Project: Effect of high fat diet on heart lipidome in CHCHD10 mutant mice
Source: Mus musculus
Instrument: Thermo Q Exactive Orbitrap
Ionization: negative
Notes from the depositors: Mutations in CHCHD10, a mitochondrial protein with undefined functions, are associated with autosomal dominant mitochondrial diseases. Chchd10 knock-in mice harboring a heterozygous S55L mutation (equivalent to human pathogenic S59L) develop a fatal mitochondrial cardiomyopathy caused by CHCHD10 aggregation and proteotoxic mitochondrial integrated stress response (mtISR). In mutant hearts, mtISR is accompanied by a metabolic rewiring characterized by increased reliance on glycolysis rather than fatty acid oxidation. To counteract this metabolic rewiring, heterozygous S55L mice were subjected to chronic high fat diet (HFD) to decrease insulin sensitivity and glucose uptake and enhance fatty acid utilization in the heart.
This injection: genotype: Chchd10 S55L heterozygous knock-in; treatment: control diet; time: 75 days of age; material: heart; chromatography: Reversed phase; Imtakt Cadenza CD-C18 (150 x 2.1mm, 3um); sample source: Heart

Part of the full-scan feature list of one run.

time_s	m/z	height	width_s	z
1167	876.517	3.6e5	12	-
1167	922.513	3.0e5	12	1
1167	1584.099	2.5e5	9	1
1167	1513.105	2.0e5	7	-
1167	815.563	1.1e5	7	-
1167	635.882	9.6e4	5	-
1167	888.572	8.6e4	14	-
1167	600.897	4.9e4	10	-
1168	1538.105	4.9e5	12	1
1168	831.553	2.2e5	8	-
1168	1281.844	1.7e5	9	1
1168	980.644	1.4e5	8	-
1168	850.510	1.3e5	13	1
1168	925.597	1.3e5	16	-
1168	1523.122	1.3e5	9	-
1168	1558.085	1.1e5	9	1
1168	792.697	1.1e5	8	-
1169	866.589	3.7e5	25	-
1169	928.532	2.4e5	12	-
1169	664.310	1.2e5	6	-
1169	704.524	1.1e5	8	-
1169	453.287	7.9e4	18	-
1170	231.931	2.6e5	25	-
1170	1525.101	1.2e5	8	1
1170	853.529	1.2e5	8	-
1170	920.642	1.1e5	6	-
1170	602.892	1.0e5	16	-
1170	955.640	8.3e4	6	-
1170	824.541	7.1e4	7	-
1172	1544.103	6.3e5	8	1
1172	816.612	6.2e5	10	1
1172	1576.128	1.2e5	8	-
1172	633.885	7.9e4	12	-
1172	1468.075	7.4e4	8	-
1172	866.535	6.9e4	8	-
1172	271.046	6.6e4	10	-
1172	760.589	4.8e4	7	-
1173	1207.717	5.0e5	7	1
1173	1520.103	4.1e5	8	1
1173	1494.090	3.7e5	6	1
1173	864.613	3.0e5	9	1
1173	890.593	2.9e5	8	-
1173	738.544	2.0e5	9	1
1173	1550.116	1.9e5	7	1
1173	634.881	1.6e5	15	-
1173	297.153	1.5e5	25	-
1173	265.148	7.0e4	24	-
1173	636.881	7.0e4	13	-
1174	746.549	4.2e5	12	1
1174	848.543	3.4e5	8	1
1174	813.541	2.8e5	8	1
1174	736.571	2.6e5	9	1
1174	1518.089	1.8e5	7	1
1174	1532.101	1.7e5	3	1
1174	1469.077	1.2e5	5	1
1174	340.203	8.8e4	7	-
1174	667.516	8.1e4	8	-
1175	1502.094	5.1e5	7	1
1175	703.539	3.8e5	8	-
1175	1452.079	3.0e5	5	1
1175	1528.111	2.7e5	7	1
1175	1478.095	1.8e5	7	1
1175	845.549	1.7e5	15	-
1176	962.679	5.0e5	8	1
1176	874.577	4.8e5	8	1
1176	1381.858	3.3e5	9	-
1176	1512.138	3.2e5	7	1
1176	1383.864	9.9e4	8	-
1177	1488.137	6.4e5	8	1
1177	1581.167	3.6e5	26	-
1177	1568.168	3.2e5	9	1
1177	1366.979	2.2e5	133	-
1177	1463.125	1.4e5	7	-
1179	1556.160	5.4e5	10	1
1179	1530.145	3.5e5	13	1
1179	1555.151	3.5e5	11	-
1179	903.606	1.7e5	11	-
1179	1214.761	1.5e5	7	-
1179	1019.540	1.4e5	7	-
1179	927.617	1.0e5	5	-
1180	1165.990	3.1e5	453	-
1180	1382.858	2.8e5	13	-
1180	962.568	2.5e5	11	1
1180	841.614	1.8e5	10	-
1180	729.548	1.7e5	7	-
1181	916.571	3.6e5	14	1
1181	833.246	3.4e5	13	1
1181	884.577	2.3e5	9	-
1181	1037.588	1.6e5	10	-
1181	1380.475	1.6e5	7	-
1181	1509.173	1.6e5	8	1
1181	208.280	1.4e5	8	-
1182	831.972	3.5e5	11	2
1182	208.405	3.1e5	10	-
1182	1532.153	1.9e5	14	-
1182	973.688	1.5e5	14	-
1182	980.535	1.2e5	9	-
1182	208.656	5.7e4	9	-
1183	833.224	2.6e5	9	2
1183	1572.934	1.3e5	8	1
1183	200.910	9.6e4	9	-
1184	584.527	4.1e5	10	1
1184	1562.257	3.4e5	6	1
1184	676.530	2.8e5	8	1
1184	1355.842	2.6e5	10	1
1184	831.993	2.0e5	13	-
1184	650.951	9.4e4	7	-
1185	793.600	5.6e5	13	-
1185	968.583	1.7e5	20	1
1187	866.630	1.9e5	17	1
1187	233.155	1.2e5	250	-
1188	820.620	6.3e5	15	1
1188	1553.203	3.9e5	8	1
1188	1235.748	3.5e5	24	1
1188	1544.165	2.5e5	7	1
1188	807.640	1.8e5	9	-
1188	872.653	1.2e5	12	1
1189	923.647	3.3e5	14	1
1189	1514.154	3.1e5	8	1
1189	1485.176	1.4e5	7	1
1189	878.589	1.4e5	10	-
1190	886.559	2.9e5	10	1
1190	824.542	1.8e5	8	1
1190	1527.182	1.3e5	5	-
1190	1590.146	1.3e5	7	1
1190	1588.273	9.6e4	7	-
1190	1546.119	8.6e4	7	1
1190	924.529	6.3e4	7	-
1191	842.629	3.4e5	10	1
1191	1237.763	3.2e5	22	-
1191	868.605	2.7e5	13	-
1191	1579.216	2.3e5	8	1
1191	1511.191	1.8e5	7	1
1191	1522.122	1.5e5	10	1
1191	857.566	1.5e5	7	-
1191	1537.206	1.5e5	6	-
1191	918.581	9.3e4	7	-
1191	1496.105	9.2e4	7	-
1191	847.572	8.1e4	8	-
1191	1234.737	7.4e4	9	-
1191	586.497	7.0e4	12	-
1192	596.526	6.0e5	9	1
1192	866.591	4.8e5	13	1
1192	836.544	4.4e5	14	1
1192	769.621	4.3e5	12	1
1192	819.615	3.1e5	10	-
1192	1263.074	1.4e5	7	1
1192	1331.097	1.2e5	7	-
1192	1542.181	1.1e5	9	-
1192	1239.774	9.3e4	6	-
1192	878.534	9.3e4	9	-
1192	1305.083	7.4e4	7	-
1192	831.554	7.3e4	7	-
1192	852.527	7.3e4	5	-
1192	856.552	6.3e4	9	-
1193	1279.826	6.2e5	10	1
1193	722.606	1.8e5	10	-
1193	613.516	1.6e5	14	1
1193	681.521	1.4e5	9	-
1193	879.547	1.3e5	12	-
1195	713.527	9.6e4	5	-
1195	862.520	6.0e4	6	-
1195	629.556	5.8e4	6	-
1195	581.892	5.6e4	7	-
1195	724.528	5.2e4	13	-
1196	848.595	6.2e5	14	-
1196	695.504	2.6e5	12	1
1196	535.520	2.4e5	9	1
1196	811.529	1.8e5	12	-
1196	625.553	1.6e5	8	1
1196	1238.771	1.5e5	20	-
1196	942.585	1.5e5	7	-
1196	847.697	1.2e5	9	-
1196	746.515	9.4e4	8	-
1196	1233.734	8.6e4	13	-
1196	893.611	7.9e4	16	-
1196	853.533	7.6e4	6	-
1196	898.581	7.3e4	50	-
1196	214.659	7.2e4	9	-
1196	930.546	7.2e4	10	-
1196	1261.761	6.7e4	9	1
1196	631.524	6.0e4	8	-
1196	924.598	6.0e4	7	-
1196	1543.180	5.8e4	9	-
1196	801.615	5.6e4	6	-
1196	1010.575	5.6e4	5	-
1196	481.332	5.4e4	9	-
1197	896.639	5.0e5	9	-
1197	722.550	3.9e5	9	1
1197	798.600	2.9e5	8	1
1197	994.598	1.8e5	10	1
1197	943.598	1.8e5	8	1
1197	760.566	1.7e5	9	-
1197	907.628	6.6e4	12	-
1197	675.537	6.0e4	7	-
1197	1207.718	4.5e4	12	-
1198	628.553	1.4e5	8	-
1198	870.565	9.5e4	7	1
1198	965.620	8.7e4	10	-
1198	1065.994	7.6e4	7	-
1198	988.582	7.4e4	9	-
1198	645.542	7.0e4	8	-
1198	1332.822	6.2e4	7	-
1198	877.533	4.8e4	6	-
1198	682.524	4.7e4	10	-
1198	271.046	4.6e4	8	-
1199	819.538	6.8e4	8	-
1199	1011.587	5.8e4	7	-
1200	825.606	4.1e5	9	1
1200	874.558	1.6e5	9	1
1200	1590.184	1.6e5	8	1
1200	912.536	1.5e5	7	1
1200	1565.173	1.3e5	8	-
1202	861.543	2.7e5	8	-
1202	612.514	1.5e5	8	-
1202	1554.128	1.4e5	9	1
1202	1199.796	1.2e5	9	1
1202	1520.104	7.2e4	17	-
1202	906.517	6.9e4	5	-
1203	622.542	6.2e5	10	1
1203	639.532	4.7e5	9	1
1203	786.527	3.5e5	9	1
1203	790.574	2.0e5	15	1
1203	766.570	1.3e5	35	1
1203	715.577	1.1e5	8	1
1203	1496.108	1.0e5	10	1
1203	1135.718	9.0e4	14	-
1203	1217.785	7.4e4	6	-
1203	789.547	7.0e4	10	-
1203	865.576	5.8e4	17	-
1204	1522.122	5.0e5	9	1
1204	1558.180	2.2e5	8	1
1204	584.527	1.7e5	8	1
1204	1544.105	1.5e5	5	1
1204	934.656	1.3e5	9	1
1204	1552.129	9.9e4	6	-
1204	1529.205	9.7e4	10	1
1204	1503.185	8.3e4	12	1
1204	1549.138	5.8e4	12	-
1205	1464.101	1.9e5	8	1
1205	842.532	1.7e5	16	-
1205	767.605	9.5e4	10	-
1205	844.481	6.3e4	7	-
1205	1248.310	6.0e4	8	-
1205	722.516	4.6e4	19	-
1206	880.530	4.3e5	14	1
1206	1516.130	2.0e5	13	1
1206	1266.986	1.5e5	350	-
1206	744.026	1.2e5	13	-
1206	1488.096	1.1e5	10	1
1206	831.541	1.0e5	14	-
1206	892.486	9.7e4	13	-
1206	824.620	9.3e4	16	-
1206	850.558	7.8e4	13	-
1206	936.584	7.0e4	8	-
1206	894.485	6.4e4	8	-
1206	746.100	5.4e4	8	-
1206	1486.083	5.1e4	7	-
1207	821.588	5.9e5	13	-
1207	1161.736	5.3e5	24	1
1207	1512.099	4.5e5	9	1
1207	1540.131	4.1e5	8	1
1207	1532.162	3.4e5	12	1
1207	828.518	2.9e5	13	-
1207	1498.119	2.6e5	8	1
1207	931.640	1.9e5	12	1
1207	931.491	1.6e5	9	1
1207	1178.781	1.4e5	10	1
1207	1562.112	1.1e5	7	1
1207	1538.114	1.0e5	12	1
1207	1566.151	9.1e4	7	1
1207	889.482	8.4e4	13	-
1207	949.529	8.3e4	10	-
1209	862.559	4.3e5	13	-
1209	874.512	2.3e5	12	1
1209	843.539	9.6e4	16	-
1209	885.550	9.0e4	27	-
1209	1521.110	7.3e4	13	-
1209	1580.084	6.8e4	6	-
1209	930.547	5.9e4	13	-
1210	820.549	1.5e5	10	1
1210	688.529	1.2e5	9	1
1211	830.538	3.3e5	14	-
1211	802.515	2.5e5	14	1
1211	868.645	2.2e5	9	-
1211	760.567	1.7e5	10	1
1211	1584.192	1.1e5	7	1
1211	976.697	1.1e5	10	1
1211	857.565	9.4e4	14	-
1211	1505.196	6.4e4	6	-
1211	741.595	4.9e4	10	-
1212	714.546	4.4e5	10	1
1212	820.613	3.9e5	8	1
1212	952.628	1.9e5	10	-
1212	807.596	1.4e5	5	-
1212	897.518	8.7e4	13	1
1212	892.643	8.2e4	12	-
1212	948.519	7.6e4	14	-
1212	242.176	6.6e4	15	-
1212	942.503	6.6e4	10	-
1212	726.581	5.0e4	6	-
1212	1183.717	4.5e4	7	-
1213	1546.184	1.7e5	8	1
1213	943.673	4.8e4	8	-
1214	914.611	6.4e5	9	1
1214	863.614	4.1e5	9	1
1214	1586.953	3.5e5	9	1
1214	698.550	3.4e5	9	1
1214	1369.859	1.8e5	9	1
1214	1152.764	1.5e5	10	1
1214	786.600	1.2e5	7	-
1214	235.926	6.1e4	28	-
1214	1501.190	5.8e4	6	-
1214	1002.712	5.2e4	8	-
1214	978.641	4.8e4	6	-
1216	790.600	6.4e5	11	1
1216	857.676	3.6e5	12	1
1216	849.671	3.4e5	8	1
1216	816.614	3.3e5	13	-
1216	836.594	2.2e5	9	1
1216	838.634	1.0e5	13	1
1216	982.601	1.0e5	11	1
1216	930.586	5.6e4	7	-
1216	754.620	4.9e4	8	-
1216	874.608	4.8e4	7	-
1217	1517.211	1.1e5	7	1
1217	600.898	5.7e4	29	-
1218	852.657	1.7e5	9	1
1218	265.148	1.2e5	15	-
1218	632.886	1.0e5	29	-
1218	1277.721	8.7e4	11	1
1218	1572.199	5.4e4	5	-
1218	570.902	5.4e4	9	-
1218	593.373	5.4e4	8	-
1218	900.530	5.1e4	16	-
1218	1021.611	4.8e4	11	-
1218	787.606	4.7e4	9	-
1219	834.636	5.0e5	8	1
1219	231.932	3.5e5	54	-
1219	807.620	3.0e5	9	1
1219	757.617	2.8e5	9	1
1219	868.609	2.6e5	12	1
1219	953.624	2.0e5	14	1
1219	869.681	1.7e5	11	1
1219	902.630	1.5e5	12	-
1219	736.567	1.4e5	8	1
1219	635.882	1.3e5	12	1
1219	833.570	1.3e5	11	1
1219	788.548	1.2e5	36	-
1219	340.203	9.9e4	35	-
1219	931.599	8.4e4	11	-
1219	896.581	7.6e4	7	-
1219	603.893	7.4e4	12	1
1219	700.562	7.4e4	13	-
1219	947.605	7.1e4	7	1
1219	923.536	6.7e4	16	-
1219	1225.707	6.2e4	17	1
1219	970.609	6.0e4	14	-
1219	933.544	4.9e4	12	-
1220	855.548	2.3e5	14	1
1220	906.548	1.8e5	9	1
1220	1543.226	1.1e5	17	1
1220	746.514	9.4e4	28	-
1220	854.532	8.4e4	11	-
1220	601.895	7.4e4	13	-
1220	979.693	6.7e4	7	2
1220	1575.224	5.0e4	7	1
1220	651.951	4.6e4	35	-
1221	826.643	2.9e5	13	1
1221	633.886	1.2e5	13	-
1221	894.663	1.1e5	12	-
1221	1551.225	7.5e4	11	1
1221	1569.230	6.4e4	11	1
1221	974.534	5.2e4	12	-
1223	842.631	9.2e4	14	-
1223	1574.146	9.0e4	6	1
1223	716.557	6.9e4	18	-
1224	740.561	3.0e5	9	1
1224	841.573	2.2e5	11	-
1224	783.635	1.5e5	13	1
1224	1550.149	1.3e5	7	1
1224	1577.237	1.1e5	8	1
1224	1558.163	1.0e5	9	-
1224	1582.155	1.0e5	8	1
1224	960.670	8.4e4	11	1
1224	862.538	8.2e4	9	-
1224	1566.181	6.2e4	9	1
1224	1560.169	5.3e4	7	-
1224	1572.131	4.6e4	7	-
1225	887.555	2.6e5	12	1
1225	1235.748	1.4e5	22	1
1225	938.551	1.4e5	11	1
1225	860.599	7.5e4	12	1
1225	982.540	6.2e4	13	1
1225	1277.848	5.6e4	11	1
1225	973.619	4.8e4	11	-
1226	863.555	4.0e5	12	1
1226	914.552	2.3e5	12	1
1226	979.637	1.6e5	13	1
1226	932.541	7.5e4	9	-
